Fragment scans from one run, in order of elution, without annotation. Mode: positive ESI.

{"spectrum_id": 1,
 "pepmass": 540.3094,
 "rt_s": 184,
 "peaks": {"155.1204": 3,"183.1136": 6,"183.1495": 4,"195.1128": 3,"199.1093": 2,"200.1389": 47,"201.1421": 7,"215.1389": 100,"216.1423": 14,"217.1440": 3,"228.1349": 38,"229.1376": 6,"230.1078": 3,"280.2039": 3,"294.1789": 4,"308.1992": 7,"316.1857": 11,"325.1892": 6,"331.1639": 3,"391.2305": 3,"409.2404": 6,"410.2542": 3,"427.2608": 3,"444.2470": 3,"493.2783": 3,"535.3174": 3,"536.3243": 3,"537.3046": 5}}

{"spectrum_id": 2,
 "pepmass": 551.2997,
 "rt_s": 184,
 "peaks": {"86.0955": 5,"88.0413": 6,"109.0385": 6,"115.9599": 8,"155.1160": 6,"183.1101": 12,"184.1198": 7,"185.1602": 5,"195.1163": 5,"200.1403": 100,"201.1431": 7,"215.1386": 49,"217.1336": 6,"227.0862": 5,"228.1343": 71,"229.1510": 13,"237.1187": 9,"250.1220": 11,"296.1442": 6,"306.1053": 6,"325.1870": 7,"326.2061": 76,"327.2158": 10,"390.2086": 10,"391.2343": 7,"411.1902": 5,"434.2446": 6,"541.3016": 6}}

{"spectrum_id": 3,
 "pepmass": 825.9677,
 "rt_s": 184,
 "peaks": {"169.1165": 10,"173.0847": 9,"215.1314": 8,"235.1482": 8,"245.8917": 13,"261.1232": 9,"265.9114": 8,"272.9289": 8,"277.1023": 13,"284.1310": 8,"317.1741": 15,"345.9459": 9,"393.6960": 15,"448.2128": 9,"469.9141": 16,"471.1775": 11,"482.2715": 12,"525.2751": 12,"567.2456": 12,"581.9389": 24,"582.3278": 9,"582.9456": 10,"583.9197": 15,"658.2925": 10,"661.0021": 11,"693.9409": 8,"711.9407": 10,"825.9658": 100}}

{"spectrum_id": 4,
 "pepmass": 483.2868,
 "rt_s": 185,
 "peaks": {"142.1177": 8,"167.1193": 7,"169.1302": 7,"183.1471": 10,"184.0788": 8,"184.1515": 10,"211.1397": 13,"215.1400": 100,"216.1372": 17,"219.0918": 8,"244.1370": 9,"266.1607": 8,"272.1523": 8,"278.1493": 6,"280.2284": 7,"296.2279": 7,"308.1475": 8,"308.1826": 7,"316.1841": 13,"317.1904": 6,"333.1849": 7,"363.1809": 7,"365.2045": 14,"379.0576": 7,"386.1429": 7,"408.2615": 7,"415.7567": 12,"477.2927": 8}}

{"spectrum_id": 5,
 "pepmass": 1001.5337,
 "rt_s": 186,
 "peaks": {"174.1265": 11,"181.0990": 12,"197.1276": 24,"215.1383": 42,"227.0979": 14,"241.0858": 10,"258.1065": 11,"264.1315": 12,"275.1116": 29,"292.1275": 38,"310.2113": 33,"326.1674": 21,"332.1938": 10,"355.1629": 12,"360.1937": 20,"393.2555": 17,"421.1721": 30,"437.2207": 12,"518.2089": 11,"524.2779": 11,"539.2074": 12,"544.2714": 12,"581.3751": 47,"617.2835": 13,"730.3801": 21,"787.3967": 14,"944.0057": 18,"1001.5301": 100}}

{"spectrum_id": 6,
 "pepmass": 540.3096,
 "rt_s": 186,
 "peaks": {"155.1211": 6,"199.1104": 5,"200.1404": 42,"201.1192": 6,"201.1397": 3,"215.1397": 100,"216.1414": 24,"217.1445": 3,"226.1226": 3,"228.1326": 44,"229.1384": 3,"230.1162": 3,"237.0875": 3,"278.1465": 3,"294.1771": 3,"308.1950": 5,"310.2040": 3,"316.1868": 18,"325.1885": 3,"331.1598": 4,"391.2346": 5,"410.2443": 3,"426.2684": 4,"426.7519": 3,"427.2661": 7,"480.4799": 3,"519.2867": 3,"527.2951": 3}}

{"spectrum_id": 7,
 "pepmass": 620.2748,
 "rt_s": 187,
 "peaks": {"211.1475": 20,"215.1408": 20,"217.0976": 18,"217.1324": 100,"230.1155": 18,"233.1019": 25,"234.1381": 27,"244.1298": 56,"245.1285": 97,"247.9336": 22,"261.0920": 31,"266.1252": 19,"267.9384": 19,"289.9454": 28,"331.1712": 19,"341.1801": 83,"342.1760": 20,"351.9592": 22,"358.1483": 20,"360.1909": 62,"361.1979": 24,"413.9772": 31,"415.9770": 20,"487.2108": 22,"505.2157": 26,"540.9902": 25,"602.2712": 42,"620.2777": 99}}

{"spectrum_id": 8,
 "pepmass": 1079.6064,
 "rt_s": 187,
 "peaks": {"199.1028": 11,"243.0409": 13,"271.0959": 11,"308.1908": 17,"309.1837": 11,"309.1988": 12,"316.1848": 17,"326.2099": 13,"339.2131": 12,"365.2184": 13,"418.1645": 11,"478.2235": 12,"480.2747": 16,"485.2241": 12,"499.1380": 12,"510.2717": 14,"517.2586": 16,"538.2828": 11,"637.2498": 11,"638.3486": 12,"639.3615": 15,"658.3177": 17,"764.4174": 13,"765.4744": 12,"852.4854": 42,"853.4850": 23,"865.4763": 24,"1079.6150": 100}}

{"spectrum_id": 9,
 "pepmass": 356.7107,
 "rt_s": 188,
 "peaks": {"112.0849": 17,"153.0857": 8,"183.1255": 20,"183.1524": 12,"197.1321": 14,"202.1085": 21,"211.0983": 19,"216.1178": 14,"217.1309": 11,"227.1837": 10,"228.1524": 10,"229.1550": 100,"230.1753": 15,"231.1548": 10,"240.1439": 16,"243.1385": 18,"251.1562": 14,"269.1672": 9,"275.1243": 20,"283.1575": 10,"294.1548": 5,"318.8758": 10,"320.1783": 10,"336.2226": 13,"337.1923": 9}}

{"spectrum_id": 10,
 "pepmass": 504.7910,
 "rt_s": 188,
 "peaks": {"86.0997": 10,"116.0717": 9,"136.0776": 7,"169.0759": 9,"169.1366": 9,"174.9215": 7,"196.1463": 6,"197.1318": 8,"207.1068": 7,"211.1416": 10,"215.1403": 15,"223.1526": 6,"226.1173": 19,"229.1555": 17,"230.0725": 9,"230.1141": 100,"244.1089": 10,"245.1362": 7,"261.1662": 7,"263.1374": 9,"318.0992": 7,"327.1882": 8,"353.6792": 8,"373.1732": 8,"411.1257": 9,"457.2391": 7,"468.1740": 7,"468.2459": 8}}

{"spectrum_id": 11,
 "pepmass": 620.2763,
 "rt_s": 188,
 "peaks": {"206.9720": 22,"217.1355": 66,"227.9240": 31,"233.0987": 31,"235.1185": 21,"244.1291": 59,"245.1302": 83,"246.1235": 24,"261.0959": 29,"263.1348": 22,"278.1503": 28,"287.9500": 19,"289.9390": 26,"331.9478": 19,"341.1838": 100,"360.1868": 61,"361.1952": 21,"395.9655": 27,"455.9879": 26,"475.9836": 27,"488.2471": 38,"505.2087": 32,"508.2768": 22,"540.0102": 33,"557.9995": 18,"558.0473": 18,"603.2803": 20,"620.2766": 53}}

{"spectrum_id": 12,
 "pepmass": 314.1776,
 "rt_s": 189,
 "peaks": {"116.0687": 34,"132.1073": 31,"171.1149": 25,"192.2318": 7,"217.1371": 100,"228.0956": 31,"229.1244": 29,"229.1530": 33,"245.1206": 83,"245.9670": 7,"273.8803": 19,"289.0942": 29,"302.1617": 18}}

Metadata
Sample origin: Staphylococcus aureus
Mass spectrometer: maXis
Preparation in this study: Extraction with 50/50 ethyl acetate/methanol, cleanup on Oasis HLB SPE cartridges (30 mg), LC-MS/MS on a maXis instrument.
Extract: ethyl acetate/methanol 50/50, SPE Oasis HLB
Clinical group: atopic dermatitis
Material: bacterial isolate extract
Study: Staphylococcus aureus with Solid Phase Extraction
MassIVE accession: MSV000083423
